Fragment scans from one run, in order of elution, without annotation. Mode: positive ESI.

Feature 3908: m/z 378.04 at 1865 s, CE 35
m/z	intensité
307.98	0.05
308.99	0.14
309.93	1.00
310.91	0.12

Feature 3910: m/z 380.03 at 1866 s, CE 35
m/z	intensité
310.02	0.21
311.04	0.42
312.01	1.00
312.99	0.14

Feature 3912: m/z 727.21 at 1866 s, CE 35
m/z	intensité
287.08	0.37
317.18	0.07
433.02	1.00
479.01	0.04
565.06	0.02
581.03	0.02
594.91	0.48

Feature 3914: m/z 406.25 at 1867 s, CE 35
m/z	intensité
209.18	0.03
227.07	0.27
387.34	0.04
388.18	0.16
388.82	1.00

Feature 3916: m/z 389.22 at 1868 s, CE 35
m/z	intensité
226.11	0.03
227.23	0.03
371.19	1.00
372.17	0.15

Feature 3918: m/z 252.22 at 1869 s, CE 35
m/z	intensité
174.23	0.02
175.17	0.05
195.02	0.03
207.04	1.00
208.12	0.07
211.09	0.06
233.60	0.02
235.23	0.02

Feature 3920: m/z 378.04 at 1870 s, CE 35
m/z	intensité
308.13	0.08
309.23	0.26
309.99	1.00
310.99	0.11

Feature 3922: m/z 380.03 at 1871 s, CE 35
m/z	intensité
309.96	0.20
310.97	0.45
311.93	1.00
312.94	0.14

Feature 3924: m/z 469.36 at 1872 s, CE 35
m/z	intensité
235.34	0.26
307.08	0.37
411.33	0.15
423.03	0.15
424.20	0.92
425.34	0.48
426.38	0.14
450.16	1.00
451.12	0.39
452.04	0.29

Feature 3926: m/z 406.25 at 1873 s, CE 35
m/z	intensité
227.16	0.26
245.16	0.09
343.22	0.04
345.10	0.05
361.25	0.07
365.14	0.05
369.64	0.04
387.20	0.10
388.16	0.21
388.80	1.00

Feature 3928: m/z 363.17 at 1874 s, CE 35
m/z	intensité
109.07	0.07
127.05	0.98
144.93	0.06
186.92	0.13
252.91	0.05
261.08	0.21
270.91	0.51
288.90	1.00
316.17	0.06
345.09	0.15

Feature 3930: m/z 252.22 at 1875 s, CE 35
m/z	intensité
175.10	0.05
207.01	1.00
208.05	0.10
210.98	0.08
235.20	0.02

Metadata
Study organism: Lotus japonicus
Instrument: LTQ-FT (Thermo Fisher Scientific)
Sample: organism: Lotus japonicus; tissue: stem; ecotype: B-129
Project: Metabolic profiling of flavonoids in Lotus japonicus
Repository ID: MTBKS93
